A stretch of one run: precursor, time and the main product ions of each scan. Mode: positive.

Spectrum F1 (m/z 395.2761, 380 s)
x:395.2770 ab:5034 | x:308.2223 ab:1291 | x:291.2135 ab:2071 | x:290.2107 ab:6923 | x:262.2162 ab:770 | x:184.0726 ab:9999 | x:124.9998 ab:620

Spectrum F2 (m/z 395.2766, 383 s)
x:395.2772 ab:9999 | x:308.2209 ab:1495 | x:291.2145 ab:787 | x:290.2117 ab:3479 | x:262.2178 ab:400 | x:206.1524 ab:436 | x:185.0746 ab:801 | x:184.0737 ab:9340 | x:125.0005 ab:696

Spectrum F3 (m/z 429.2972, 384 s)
x:429.2968 ab:9999 | x:325.3237 ab:70 | x:324.3248 ab:292 | x:185.0760 ab:63 | x:184.0739 ab:1035 | x:161.1324 ab:54 | x:147.1158 ab:61 | x:145.1025 ab:58 | x:125.0017 ab:65 | x:95.0876 ab:65

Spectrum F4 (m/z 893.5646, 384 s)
x:490.2577 ab:628 | x:489.2537 ab:3093 | x:488.2592 ab:2556 | x:487.3386 ab:457 | x:487.2549 ab:9999 | x:429.2980 ab:511 | x:184.0737 ab:801

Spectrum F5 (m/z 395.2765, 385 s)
x:395.2777 ab:4719 | x:364.2499 ab:664 | x:308.2221 ab:953 | x:291.2152 ab:1489 | x:290.2109 ab:6020 | x:262.2206 ab:919 | x:185.0782 ab:560 | x:184.0727 ab:9999 | x:155.0051 ab:611 | x:125.0003 ab:1137

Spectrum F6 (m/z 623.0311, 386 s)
x:623.0319 ab:9999 | x:558.0159 ab:3402 | x:540.0065 ab:9971 | x:477.9895 ab:4130 | x:475.9939 ab:2348 | x:455.9875 ab:1916 | x:415.9701 ab:1485 | x:413.9771 ab:1245 | x:393.9708 ab:2449 | x:184.0733 ab:3212

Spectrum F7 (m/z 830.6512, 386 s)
x:429.2968 ab:1152 | x:427.2886 ab:918 | x:425.2875 ab:603 | x:372.2983 ab:643 | x:371.2963 ab:1146 | x:185.0735 ab:704 | x:184.0733 ab:9999 | x:104.1063 ab:808

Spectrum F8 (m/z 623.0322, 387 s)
x:623.0318 ab:9999 | x:558.0165 ab:3368 | x:541.0071 ab:1319 | x:540.0057 ab:9678 | x:477.9901 ab:3695 | x:475.9926 ab:2226 | x:455.9872 ab:1634 | x:415.9712 ab:1375 | x:393.9706 ab:1828 | x:184.0726 ab:2083

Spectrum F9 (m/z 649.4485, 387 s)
x:649.4493 ab:5336 | x:184.0732 ab:9999

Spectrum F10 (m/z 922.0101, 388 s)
x:922.0085 ab:9999 | x:789.9852 ab:293 | x:677.9903 ab:167 | x:518.3251 ab:187 | x:486.2707 ab:260 | x:478.3193 ab:209 | x:184.0730 ab:3498

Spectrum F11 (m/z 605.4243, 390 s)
x:605.4255 ab:9350 | x:487.2866 ab:413 | x:427.3705 ab:453 | x:323.2378 ab:468 | x:282.1045 ab:559 | x:184.0732 ab:9999 | x:107.0877 ab:448

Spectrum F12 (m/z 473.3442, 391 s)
x:473.3442 ab:9999 | x:453.2882 ab:98 | x:427.2258 ab:96 | x:343.2582 ab:96 | x:245.0897 ab:110 | x:185.0742 ab:162 | x:184.0732 ab:1981 | x:163.1171 ab:97 | x:125.0014 ab:296 | x:95.0873 ab:147

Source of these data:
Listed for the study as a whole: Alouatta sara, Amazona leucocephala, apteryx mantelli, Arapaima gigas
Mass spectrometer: maXis
Material: gall bladder
Order: primates
Method: positive ESI, C18, maXis qTOF
Extract: methanol (100%)
Project: BileAcid - AnimalExtracts 88 positive
